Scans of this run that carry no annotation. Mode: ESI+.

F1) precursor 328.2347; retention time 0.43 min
mz	Intensity
98.986	0.385
174.994	0.577
252.008	0.769
279.226	0.577
283.175	0.385
311.250	1.000
311.255	0.769
328.231	0.769
328.239	1.000

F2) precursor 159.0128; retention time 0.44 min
mz	Intensity
54.985	0.047
54.992	0.120
71.990	0.050
88.024	0.050
98.976	1.000
98.980	0.347
98.983	0.224
99.978	0.047
99.983	0.073
159.010	0.097

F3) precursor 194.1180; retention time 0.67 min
mz	Intensity
58.066	0.052
59.048	0.052
59.052	0.052
60.053	0.052
60.068	0.052
101.099	0.052
123.089	0.052
133.109	0.052
134.907	0.052
135.036	0.052
135.046	0.211
151.097	0.052
151.992	0.052
194.115	1.000

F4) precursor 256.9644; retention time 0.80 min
mz	Intensity
240.148	0.160
256.963	1.000

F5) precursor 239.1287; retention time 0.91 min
mz	Intensity
89.060	0.217
117.096	0.140
133.081	0.287
163.070	0.783
163.074	1.000
163.081	0.497

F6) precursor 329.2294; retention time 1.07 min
mz	Intensity
98.983	0.500
174.983	0.244
174.988	0.878
174.994	0.500
250.997	0.500
252.997	1.000
253.004	0.622

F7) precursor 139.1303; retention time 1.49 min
mz	Intensity
56.052	0.244
69.042	0.244
69.050	0.244
83.053	0.244
93.077	0.244
95.091	0.244
97.075	1.000
97.989	0.244
97.991	1.000
97.996	0.756
121.077	0.244

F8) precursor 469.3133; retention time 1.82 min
mz	Intensity
59.065	0.049
128.958	0.049
184.071	0.152
185.071	0.201
284.179	0.049
346.848	0.049
364.997	0.049
365.969	0.049
367.192	0.049
381.027	0.049
395.225	0.049
396.206	0.049
408.754	0.049
408.992	0.049
451.296	0.098
469.310	0.603
469.316	1.000

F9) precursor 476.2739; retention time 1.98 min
mz	Intensity
335.253	0.287
458.271	0.287
459.266	0.140
468.306	0.070
476.271	1.000
476.277	0.930

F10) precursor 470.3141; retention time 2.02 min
mz	Intensity
59.066	0.061
86.101	0.061
453.293	0.061
453.363	0.061
460.399	0.061
470.314	1.000

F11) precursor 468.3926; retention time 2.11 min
mz	Intensity
450.312	0.328
451.350	0.508
451.368	0.508
468.392	0.672
468.398	1.000

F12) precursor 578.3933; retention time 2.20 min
mz	Intensity
184.071	0.062
496.187	0.065
520.317	0.289
520.327	0.481
520.333	0.581
520.339	0.512
520.346	1.000
520.369	0.189
578.385	0.571
578.395	0.413

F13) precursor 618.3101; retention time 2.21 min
mz	Intensity
104.106	0.039
536.984	0.039
539.964	0.039
542.318	0.039
558.219	0.039
558.286	0.078
559.275	0.039
618.307	0.879
618.314	1.000

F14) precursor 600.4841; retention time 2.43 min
mz	Intensity
583.437	0.151
600.476	0.752
600.483	1.000

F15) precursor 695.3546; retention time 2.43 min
mz	Intensity
59.064	0.093
59.068	0.093
633.039	0.093
695.346	0.617
695.354	1.000
695.361	0.664

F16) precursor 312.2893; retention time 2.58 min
mz	Intensity
245.225	0.053
263.231	0.109
263.238	0.083
295.257	0.189
295.265	0.109
295.269	0.109
312.289	1.000
312.294	0.501

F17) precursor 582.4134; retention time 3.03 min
mz	Intensity
523.348	0.110
523.361	0.131
523.371	0.088
524.331	0.135
524.347	1.000
524.364	0.867
524.370	0.867
524.383	0.183
552.311	0.067
582.409	0.529

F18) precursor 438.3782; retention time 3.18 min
mz	Intensity
239.140	0.085
421.332	0.217
421.347	0.477
421.355	0.349
421.361	0.392
421.373	0.174
438.377	1.000

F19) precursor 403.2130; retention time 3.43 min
mz	Intensity
59.063	0.037
321.208	0.154
321.224	0.116
362.232	0.075
403.208	0.730
403.217	1.000

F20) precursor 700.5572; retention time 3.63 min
mz	Intensity
218.997	0.048
249.213	0.048
642.321	0.048
700.556	1.000
700.563	0.790

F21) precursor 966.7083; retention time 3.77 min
mz	Intensity
314.313	0.049
904.773	0.098
966.699	1.000
966.712	0.853

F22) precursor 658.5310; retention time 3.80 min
mz	Intensity
337.227	0.065
595.445	0.065
596.876	0.065
598.313	0.065
614.523	0.065
658.522	1.000
658.533	0.667
658.540	0.464

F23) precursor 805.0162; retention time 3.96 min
mz	Intensity
104.108	0.057
761.016	0.057
805.008	1.000
805.020	0.772

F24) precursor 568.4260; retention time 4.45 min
mz	Intensity
476.354	0.126
476.363	0.126
551.447	0.207
568.431	1.000

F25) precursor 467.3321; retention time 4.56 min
mz	Intensity
59.062	0.052
172.116	0.103
403.180	0.103
405.265	0.103
409.183	0.211
409.188	0.160
467.328	1.000
467.337	0.577

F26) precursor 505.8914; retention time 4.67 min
mz	Intensity
57.077	0.047
496.873	0.145
497.370	0.238
497.383	0.145
505.886	0.762
505.896	1.000

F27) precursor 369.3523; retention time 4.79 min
mz	Intensity
59.061	0.052
161.133	0.103
247.245	0.103
369.352	1.000

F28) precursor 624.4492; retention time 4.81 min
mz	Intensity
431.374	0.152
431.383	0.299
431.397	0.299
607.416	0.152
624.443	0.500
624.450	1.000

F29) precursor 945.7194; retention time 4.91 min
mz	Intensity
731.841	0.046
777.828	0.046
797.918	0.046
799.603	0.046
816.577	0.046
816.637	0.046
821.988	0.046
852.752	0.046
853.718	0.046
883.654	0.046
883.868	0.046
884.061	0.046
884.503	0.046
884.574	0.046
885.814	0.046
945.708	0.853
945.721	1.000
945.729	0.812

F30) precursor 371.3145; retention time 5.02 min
mz	Intensity
111.043	0.103
129.051	0.366
147.067	0.211
241.172	0.103
259.185	0.211
259.192	0.263
266.998	0.103
293.324	0.103
355.085	0.103
371.316	1.000

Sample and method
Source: Homo sapiens
Preparation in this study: Plasma lipid extraction; UPLC (ACQUITY H-Class) coupled to TripleTOF 5600 mass spectrometer.
Sample: material: plasma; clinical group: cervical cancer
Study: Comparable plasma lipid changes in patients with high-grade cervical intraepithelial neoplasia and patients with cervical cancer
